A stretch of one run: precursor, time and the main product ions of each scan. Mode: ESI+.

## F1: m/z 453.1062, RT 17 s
mass <- c(453.107, 112.868, 164.891, 180.862, 234.928, 96.896, 196.830, 202.837, 238.819, 185.916, 114.864, 260.785, 116.867, 186.872, 304.809, 204.838, 178.903, 150.942)
i <- c(100, 22, 18, 13, 13, 9, 9, 8, 6, 6, 6, 6, 5, 5, 4, 4, 4, 4)

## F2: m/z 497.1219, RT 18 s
mass <- c(497.123, 112.867, 180.866, 114.866, 220.843, 437.127, 232.845, 176.021, 164.898, 304.756, 196.830, 118.055, 180.973, 438.149, 205.063, 150.938, 186.870, 225.994)
i <- c(100, 13, 9, 9, 6, 5, 4, 3, 3, 3, 3, 3, 3, 3, 3, 3, 3, 3)

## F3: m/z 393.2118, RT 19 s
mass <- c(393.211, 180.906, 164.927, 96.920, 164.028, 186.909, 98.916, 182.904, 238.861, 338.168, 129.100, 135.001, 202.881, 220.903, 206.893)
i <- c(100, 15, 7, 6, 5, 5, 5, 4, 3, 3, 3, 2, 2, 2, 2)

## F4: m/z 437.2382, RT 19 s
mass <- c(437.238, 164.929, 112.896, 222.917, 135.005, 84.080, 180.874, 98.061, 58.931, 116.889, 114.891, 230.036, 366.672, 148.960, 271.951, 86.961, 244.120, 368.082)
i <- c(100, 13, 6, 4, 4, 4, 4, 4, 4, 4, 4, 4, 4, 3, 3, 3, 3, 3)

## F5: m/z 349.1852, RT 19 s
mass <- c(349.184, 112.898, 90.082, 177.066, 114.897, 114.999, 180.904, 96.922, 169.092, 106.063, 196.883)
i <- c(100, 10, 9, 8, 8, 7, 7, 7, 7, 6, 5)

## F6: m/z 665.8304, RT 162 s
mass <- c(665.830, 331.025, 109.026, 400.180, 466.970, 333.017, 98.918, 566.969, 158.044, 416.220, 429.023, 609.338, 642.783, 196.051, 620.185, 466.747, 492.115, 367.997)
i <- c(100, 23, 20, 20, 19, 18, 18, 18, 18, 17, 17, 16, 16, 16, 16, 15, 15, 15)

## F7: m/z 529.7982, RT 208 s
mass <- c(185.164, 272.172, 213.156, 155.081, 186.168, 214.158, 175.117, 86.094, 127.085, 246.186, 120.081, 183.108, 500.308, 368.235, 286.159, 271.155, 187.140, 254.153)
i <- c(100, 85, 85, 59, 40, 34, 30, 25, 25, 23, 22, 22, 18, 18, 17, 16, 16, 15)

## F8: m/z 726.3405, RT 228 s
mass <- c(726.339, 129.101, 185.163, 244.124, 187.108, 373.168, 525.221, 294.179, 611.627, 604.294, 84.080, 169.136, 215.179, 708.351, 486.242, 106.047, 542.754, 630.321)
i <- c(100, 36, 28, 27, 26, 26, 19, 18, 18, 17, 16, 16, 16, 16, 16, 15, 15, 15)

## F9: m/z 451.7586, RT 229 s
mass <- c(173.127, 201.124, 159.092, 327.861, 413.213, 174.135, 226.168, 254.158, 351.700, 293.158, 357.228, 148.075, 274.978, 312.190, 212.098, 278.118, 412.999, 351.220)
i <- c(100, 26, 25, 24, 23, 22, 22, 21, 21, 19, 19, 18, 18, 18, 17, 17, 17, 17)

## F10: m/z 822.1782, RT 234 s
mass <- c(424.164, 272.169, 425.165, 366.146, 403.185, 251.205, 173.096, 204.091, 587.303, 86.091, 467.267, 402.180, 504.237, 622.748, 790.844, 568.637, 634.866, 820.450)
i <- c(100, 76, 34, 24, 22, 19, 18, 16, 16, 16, 15, 15, 15, 15, 15, 15, 15, 15)

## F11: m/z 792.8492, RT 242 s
mass <- c(229.154, 699.251, 230.159, 444.276, 417.159, 183.150, 340.167, 647.247, 204.084, 705.299, 560.243, 562.822, 65.979, 175.068, 231.170, 316.179, 87.005, 193.076)
i <- c(100, 24, 16, 12, 11, 11, 11, 10, 10, 10, 10, 10, 10, 10, 9, 9, 9, 9)

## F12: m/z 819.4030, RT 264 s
mass <- c(819.404, 244.126, 211.142, 326.144, 481.232, 632.353, 545.286, 515.147, 477.029, 243.151, 400.197, 302.143, 84.043, 645.327, 446.970, 101.066, 714.422, 427.272)
i <- c(100, 21, 19, 19, 18, 16, 15, 14, 14, 13, 13, 13, 13, 13, 13, 12, 12, 12)

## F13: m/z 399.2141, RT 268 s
mass <- c(231.115, 86.095, 358.192, 288.128, 259.112, 116.067, 120.080, 384.179, 345.153, 338.187, 170.130, 224.116, 261.100, 91.048, 175.118, 125.036, 169.132, 390.152)
i <- c(100, 85, 72, 67, 60, 59, 44, 37, 36, 33, 32, 32, 31, 31, 31, 30, 29, 29)

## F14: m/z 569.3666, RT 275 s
mass <- c(229.156, 389.762, 201.123, 342.201, 440.323, 230.117, 230.154, 328.220, 555.372, 229.116, 359.256, 355.230, 456.319, 313.224, 470.264, 153.066, 129.103, 551.357)
i <- c(100, 35, 28, 24, 23, 21, 18, 18, 18, 16, 16, 15, 15, 13, 13, 12, 12, 11)

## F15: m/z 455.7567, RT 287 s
mass <- c(229.152, 259.110, 373.150, 345.162, 110.073, 215.135, 266.144, 161.002, 234.175, 316.124, 155.080, 141.070, 296.093, 363.132, 310.213, 169.135, 169.097, 371.215)
i <- c(100, 34, 24, 22, 18, 15, 15, 15, 15, 15, 14, 14, 13, 13, 13, 13, 13, 12)

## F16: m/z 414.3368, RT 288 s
mass <- c(414.336, 268.067, 131.085, 120.082, 137.099, 140.109, 377.164, 357.179, 219.136, 253.941, 193.051, 98.098, 412.331, 267.130, 279.160, 87.023, 407.925, 159.093)
i <- c(100, 7, 6, 6, 6, 6, 6, 5, 5, 5, 5, 5, 5, 5, 5, 5, 5, 5)

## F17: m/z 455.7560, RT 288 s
mass <- c(229.154, 231.108, 373.156, 169.130, 259.103, 316.128, 86.097, 140.069, 345.157, 412.971, 288.159, 228.131, 187.093, 120.080, 230.165, 118.853, 253.194, 161.022)
i <- c(100, 63, 39, 34, 27, 24, 19, 19, 19, 19, 17, 16, 16, 15, 15, 15, 15, 14)

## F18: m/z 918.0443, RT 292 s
mass <- c(204.090, 448.754, 183.155, 217.133, 485.703, 766.895, 586.850, 659.865, 256.061, 170.070, 397.212, 80.947, 86.095, 904.869, 344.188, 701.658, 549.760, 760.396)
i <- c(100, 67, 64, 64, 61, 60, 58, 57, 56, 52, 51, 50, 48, 48, 47, 47, 46, 46)

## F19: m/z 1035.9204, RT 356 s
mass <- c(215.138, 104.053, 215.177, 958.527, 405.216, 59.026, 888.229, 958.441, 822.134, 469.152, 786.947, 1011.628, 330.230, 470.198, 948.932, 168.070, 572.831, 853.096)
i <- c(100, 14, 13, 10, 10, 10, 9, 9, 9, 9, 8, 8, 8, 8, 8, 8, 8, 8)

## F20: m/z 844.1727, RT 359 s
mass <- c(215.139, 216.141, 216.163, 400.215, 589.753, 165.099, 611.170, 646.191, 201.122, 169.134, 841.393, 571.357, 249.155, 770.991, 539.716, 453.250, 110.071, 188.074)
i <- c(100, 22, 19, 17, 17, 16, 16, 16, 15, 15, 15, 15, 14, 14, 14, 13, 13, 13)

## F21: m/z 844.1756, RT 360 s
mass <- c(215.138, 216.139, 453.181, 454.191, 385.243, 86.096, 136.072, 227.111, 246.043, 226.121, 430.174, 134.996, 488.982, 351.936, 367.075, 437.184, 197.136, 204.090)
i <- c(100, 21, 19, 16, 16, 15, 12, 12, 12, 11, 11, 10, 10, 10, 10, 10, 10, 10)

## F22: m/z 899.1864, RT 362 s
mass <- c(229.154, 230.155, 868.508, 623.354, 135.118, 541.231, 200.136, 487.778, 580.353, 736.906, 409.178, 376.076, 720.951, 514.290, 586.321, 625.524, 786.400, 314.996)
i <- c(100, 26, 14, 14, 13, 13, 12, 12, 12, 12, 12, 11, 11, 11, 11, 10, 10, 10)

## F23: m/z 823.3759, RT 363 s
mass <- c(437.194, 438.195, 393.306, 394.310, 439.207, 490.295, 183.151, 597.273, 270.255, 332.187, 464.212, 147.109, 227.105, 306.151, 316.119, 437.988, 634.190, 244.259)
i <- c(100, 73, 48, 26, 25, 21, 15, 15, 14, 14, 13, 12, 12, 12, 12, 12, 12, 11)

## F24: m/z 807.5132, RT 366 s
mass <- c(393.309, 394.312, 437.194, 290.240, 184.070, 438.195, 142.944, 349.323, 579.253, 126.050, 346.035, 349.267, 91.054, 291.249, 437.259, 159.086, 268.262, 476.226)
i <- c(100, 32, 14, 10, 6, 5, 4, 4, 4, 4, 4, 4, 4, 4, 4, 4, 4, 3)

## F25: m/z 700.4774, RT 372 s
mass <- c(268.263, 269.263, 250.254, 184.073, 119.082, 437.191, 415.212, 84.047, 286.272, 600.275, 218.154, 288.284, 577.254, 338.328, 339.283, 130.062, 337.281, 377.144)
i <- c(100, 22, 16, 15, 13, 11, 10, 9, 8, 8, 8, 8, 8, 7, 7, 7, 7, 7)

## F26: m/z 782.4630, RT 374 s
mass <- c(516.305, 457.234, 184.072, 517.310, 146.977, 371.325, 370.291, 516.369, 437.197, 186.094, 518.308, 104.103, 312.156, 458.245, 335.238, 187.091, 143.122, 149.037)
i <- c(100, 50, 36, 25, 22, 16, 15, 13, 13, 12, 11, 10, 10, 10, 10, 10, 9, 9)

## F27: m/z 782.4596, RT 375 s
mass <- c(516.305, 457.231, 184.073, 517.311, 458.237, 370.299, 311.253, 184.114, 518.308, 319.070, 223.168, 312.166, 348.932, 125.000, 449.091, 495.329, 504.313, 339.286)
i <- c(100, 50, 43, 31, 21, 18, 17, 12, 10, 10, 10, 10, 10, 9, 9, 9, 9, 8)

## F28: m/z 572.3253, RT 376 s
mass <- c(289.145, 120.953, 214.255, 290.140, 238.149, 184.071, 256.093, 121.150, 186.121, 289.189, 505.170, 138.965, 258.107, 383.035, 291.136, 461.219, 208.154, 293.151)
i <- c(100, 39, 15, 14, 12, 11, 10, 10, 9, 9, 9, 9, 9, 9, 8, 8, 8, 7)

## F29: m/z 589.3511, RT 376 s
mass <- c(289.144, 120.954, 154.931, 291.139, 289.180, 323.120, 290.146, 233.160, 217.081, 342.136, 132.097, 311.281, 318.296, 259.073, 142.942, 509.733, 172.059, 359.143)
i <- c(100, 31, 16, 14, 11, 11, 8, 8, 8, 7, 7, 7, 7, 7, 7, 7, 6, 6)

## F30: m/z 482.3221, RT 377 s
mass <- c(184.074, 311.253, 135.116, 121.098, 86.096, 123.116, 184.036, 155.005, 163.115, 126.000, 216.130, 358.096, 302.274, 156.106, 202.104, 295.053, 124.997, 301.056)
i <- c(100, 46, 30, 25, 18, 16, 13, 13, 13, 12, 12, 12, 12, 12, 12, 12, 11, 11)

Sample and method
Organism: Homo sapiens
Instrument: maXis
Study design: Sputum samples were collected from a single non-cystic fibrosis patient at several time points. The design is a longitudinal series with three injections per time point, plus blanks.
Material: sputum
Time: day -66
Method: maXis
Clinical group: non-cystic fibrosis
Study: Rapid Response non-CF1
